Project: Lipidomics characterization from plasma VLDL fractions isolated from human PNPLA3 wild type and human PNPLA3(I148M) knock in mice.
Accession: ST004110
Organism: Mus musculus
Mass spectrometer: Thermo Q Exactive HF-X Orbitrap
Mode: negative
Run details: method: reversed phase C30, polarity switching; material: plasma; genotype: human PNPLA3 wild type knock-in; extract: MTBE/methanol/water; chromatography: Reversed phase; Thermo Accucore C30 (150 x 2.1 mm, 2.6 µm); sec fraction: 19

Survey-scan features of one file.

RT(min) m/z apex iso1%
21.97 837.819 1.2e5 -
21.97 315.082 1.2e5 -
21.97 246.978 1.1e5 -
21.97 497.421 1.1e5 -
21.97 469.427 1.1e5 -
21.97 372.127 1.1e5 -
21.98 738.585 1.5e5 -
21.98 610.589 1.2e5 -
21.98 257.125 1.1e5 -
21.98 727.601 1.0e5 -
21.98 443.374 9.6e4 -
22.00 850.831 1.1e5 -
22.01 248.828 1.4e5 -
22.01 485.163 1.1e5 -
22.01 849.829 1.1e5 -
22.01 375.164 1.0e5 -
22.01 789.747 9.5e4 -
22.03 609.610 1.4e5 -
22.03 273.121 1.4e5 -
22.03 497.459 1.3e5 -
22.04 719.651 1.6e5 -
22.04 329.159 1.3e5 -
22.04 400.109 1.2e5 -
22.04 845.871 1.1e5 -
22.04 250.981 1.0e5 -
22.04 421.943 8.8e4 -
22.06 854.962 1.8e5 -
22.06 893.881 1.3e5 -
22.06 582.558 1.1e5 -
22.06 430.975 1.1e5 -
22.06 301.525 1.0e5 -
22.06 975.971 8.7e4 -
22.07 721.710 1.6e5 -
22.07 274.977 1.5e5 -
22.07 1097.974 1.3e5 -
22.07 582.537 1.3e5 -
22.07 386.130 1.1e5 -
22.07 247.094 9.9e4 -
22.07 510.883 9.2e4 -
22.07 530.935 8.9e4 -
22.09 625.605 1.3e5 -
22.09 508.869 1.1e5 -
22.09 245.989 1.1e5 -
22.09 342.054 9.9e4 -
22.09 308.916 8.8e4 -
22.10 761.716 1.9e5 -
22.10 717.715 1.4e5 -
22.10 665.675 1.3e5 -
22.10 572.823 8.0e4 -
22.12 264.934 1.2e5 -
22.12 249.023 1.2e5 -
22.12 875.883 1.1e5 -
22.12 213.099 1.1e5 -
22.12 614.566 8.2e4 -
22.13 303.914 1.3e5 -
22.13 239.129 1.2e5 -
22.14 249.010 2.3e5 -
22.14 739.717 1.2e5 -
22.14 757.650 1.2e5 -
22.14 874.906 1.2e5 -
22.14 260.853 9.8e4 -
22.14 215.128 8.7e4 -
22.16 638.620 2.0e5 -
22.16 383.354 1.6e5 -
22.16 553.483 1.2e5 -
22.17 536.864 2.4e5 -
22.17 647.636 1.8e5 -
22.17 694.683 1.5e5 -
22.17 247.980 1.2e5 -
22.17 542.855 1.1e5 -
22.17 426.405 1.1e5 -
22.17 384.084 9.8e4 -
22.19 246.978 1.3e5 -
22.19 237.088 1.2e5 -
22.19 227.028 1.0e5 -
22.20 255.110 9.0e4 -
22.20 530.471 8.7e4 -
22.20 571.517 8.5e4 -
22.22 247.795 1.1e5 -
22.23 250.160 1.3e5 -
22.23 460.892 1.3e5 -
22.23 539.468 1.2e5 -
22.23 243.060 9.1e4 -
22.23 375.153 8.2e4 -
22.25 804.829 1.2e5 -
22.25 789.746 1.2e5 -
22.26 947.938 1.6e5 -
22.26 472.911 1.2e5 -
22.26 1182.067 1.1e5 -
22.26 901.934 1.1e5 -
22.26 367.907 1.0e5 -
22.26 469.427 1.0e5 -
22.28 586.838 1.7e5 -
22.28 584.841 1.3e5 -
22.28 229.916 1.1e5 -
22.29 236.930 1.3e5 -
22.29 681.669 1.2e5 -
22.29 267.011 1.0e5 -
22.31 792.791 2.0e5 -
22.31 798.608 1.8e5 -
